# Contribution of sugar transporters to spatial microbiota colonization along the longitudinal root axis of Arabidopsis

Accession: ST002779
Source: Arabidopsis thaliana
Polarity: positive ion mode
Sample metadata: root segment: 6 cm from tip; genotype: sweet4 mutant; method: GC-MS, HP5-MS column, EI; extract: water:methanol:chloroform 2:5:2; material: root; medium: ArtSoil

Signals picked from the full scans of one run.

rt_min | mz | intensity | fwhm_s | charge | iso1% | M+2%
23.93 | 330.2 | 2.9e3 | 2 | - | - | -
23.93 | 328.1 | 2.8e3 | 4 | - | - | -
23.93 | 153.1 | 2.7e3 | 2 | - | - | -
23.93 | 345.2 | 2.7e3 | 2 | - | - | -
23.93 | 248.2 | 2.5e3 | 2 | - | - | -
23.93 | 250.1 | 2.5e3 | 3 | - | - | -
23.93 | 243.1 | 2.4e3 | 3 | - | - | -
23.93 | 170.1 | 2.2e3 | 2 | - | - | -
23.93 | 138.1 | 2.2e3 | 2 | - | - | -
23.93 | 167.0 | 2.1e3 | 3 | - | - | -
23.93 | 154.0 | 1.8e3 | 6 | - | - | -
23.93 | 222.1 | 1.7e3 | 3 | - | - | -
23.93 | 297.1 | 1.7e3 | 3 | - | - | -
23.93 | 285.1 | 1.6e3 | 3 | - | - | -
23.93 | 313.0 | 1.4e3 | 4 | - | - | -
23.93 | 484.4 | 3.1e3 | 3 | - | - | -
23.93 | 353.3 | 2.8e3 | 2 | - | - | -
23.93 | 271.1 | 1.4e3 | 3 | - | - | -
23.93 | 299.1 | 1.8e3 | 4 | - | - | -
24.02 | 215.1 | 2.1e3 | 3 | - | - | -
24.02 | 216.1 | 1.7e3 | 2 | - | - | -
24.03 | 156.0 | 1.9e3 | 29 | - | - | -
24.05 | 165.2 | 1.8e3 | 2 | - | - | -
24.12 | 203.0 | 1.7e3 | 3 | - | - | -
24.37 | 503.1 | 1.7e3 | 9 | - | - | -
24.38 | 222.0 | 2.5e3 | 8 | - | - | -
24.38 | 369.1 | 1.7e3 | 7 | - | - | -
24.38 | 429.1 | 5.0e3 | 10 | 1 | 44 | -
24.38 | 356.0 | 2.9e3 | 11 | - | - | -
24.38 | 357.0 | 2.1e3 | 10 | - | - | -
24.39 | 221.1 | 9.3e3 | 10 | - | - | -
24.39 | 295.1 | 3.3e3 | 8 | - | - | -
24.39 | 156.1 | 1.5e3 | 4 | - | - | -
24.39 | 223.0 | 1.9e3 | 12 | - | - | -
24.39 | 355.1 | 7.1e3 | 12 | - | - | -
24.40 | 431.1 | 1.7e3 | 10 | - | - | -
24.42 | 484.4 | 1.7e3 | 2 | 1 | 38 | -
24.55 | 178.9 | 1.6e3 | 18 | - | - | -
24.55 | 575.2 | 1.5e3 | 4 | - | - | -
24.61 | 178.9 | 1.5e3 | 18 | - | - | -
24.67 | 355.1 | 1.0e4 | 3 | 1 | 34 | -
24.67 | 222.0 | 3.0e3 | 3 | - | - | -
24.67 | 369.1 | 1.9e3 | 3 | 1 | 36 | 25
24.68 | 221.1 | 1.0e4 | 3 | - | - | -
24.68 | 429.1 | 6.6e3 | 3 | 1 | 41 | -
24.68 | 204.0 | 4.5e3 | 5 | - | - | -
24.68 | 295.0 | 3.5e3 | 3 | - | - | -
24.68 | 503.1 | 2.3e3 | 3 | 1 | 48 | -
24.68 | 431.1 | 2.1e3 | 3 | 1 | 30 | -
24.68 | 223.0 | 1.9e3 | 4 | - | - | -
24.68 | 169.0 | 1.9e3 | 4 | - | - | -
24.68 | 415.0 | 1.6e3 | 4 | - | - | -
24.68 | 437.1 | 1.6e3 | 3 | 1 | 44 | -
24.68 | 271.0 | 1.5e3 | 3 | - | - | -
24.68 | 361.2 | 7.2e3 | 3 | 1 | 37 | 22
24.68 | 357.1 | 2.6e3 | 3 | 1 | 35 | -
24.69 | 451.1 | 1.5e3 | 3 | - | - | -
24.86 | 162.9 | 1.9e3 | 55 | - | - | -
24.94 | 488.4 | 2.5e3 | 3 | 1 | 43 | 16
24.95 | 219.0 | 4.9e3 | 3 | 1 | 25 | -
24.95 | 238.0 | 2.5e3 | 3 | - | - | -
24.95 | 237.0 | 2.0e3 | 3 | - | - | -
24.95 | 236.0 | 5.2e3 | 3 | - | - | -
24.95 | 179.0 | 4.4e3 | 3 | - | - | -
24.95 | 85.1 | 3.7e3 | 6 | - | - | -
25.40 | 83.1 | 1.8e3 | 2 | - | - | -
25.46 | 81.0 | 2.3e3 | 52 | - | - | -
25.47 | 82.0 | 1.4e3 | 11 | - | - | -
25.47 | 313.1 | 1.4e3 | 10 | - | - | -
25.48 | 385.2 | 1.8e3 | 7 | - | - | -
25.48 | 129.0 | 5.6e3 | 9 | - | - | -
25.48 | 145.0 | 1.8e3 | 8 | - | - | -
25.50 | 97.0 | 2.4e3 | 11 | - | - | -
25.53 | 165.0 | 1.8e3 | 21 | - | - | -
25.64 | 97.0 | 2.4e3 | 51 | - | - | -
25.65 | 156.0 | 1.8e3 | 16 | - | - | -
25.70 | 165.0 | 2.0e3 | 30 | - | - | -
25.72 | 156.0 | 1.5e3 | 11 | - | - | -
25.73 | 86.9 | 1.5e3 | 34 | - | - | -
25.83 | 221.1 | 6.8e3 | 4 | - | - | -
25.84 | 355.1 | 7.0e3 | 4 | 1 | 35 | 24
25.84 | 222.0 | 2.2e3 | 4 | - | - | -
25.84 | 223.0 | 1.8e3 | 5 | - | - | -
25.84 | 431.1 | 1.7e3 | 4 | - | - | -
25.84 | 429.1 | 4.4e3 | 4 | 1 | 43 | -
25.85 | 295.1 | 2.2e3 | 4 | - | - | -
25.85 | 503.1 | 1.6e3 | 5 | 1 | 51 | -
25.85 | 156.1 | 1.5e3 | 2 | - | - | -
25.91 | 97.1 | 1.7e3 | 2 | - | - | -
25.93 | 316.2 | 6.5e3 | 3 | - | - | -
25.94 | 175.1 | 3.5e3 | 6 | - | - | -
25.97 | 156.0 | 1.7e3 | 18 | - | - | -
26.40 | 156.0 | 1.7e3 | 27 | - | - | -
26.43 | 96.9 | 1.9e3 | 12 | - | - | -
26.46 | 97.0 | 2.2e3 | 3 | - | - | -
26.56 | 219.0 | 3.0e3 | 3 | - | - | -
26.56 | 576.4 | 1.8e3 | 3 | 1 | 51 | -
26.58 | 97.0 | 2.8e3 | 3 | - | - | -
26.62 | 156.1 | 1.5e3 | 4 | - | - | -
26.68 | 183.1 | 1.8e3 | 4 | - | - | -
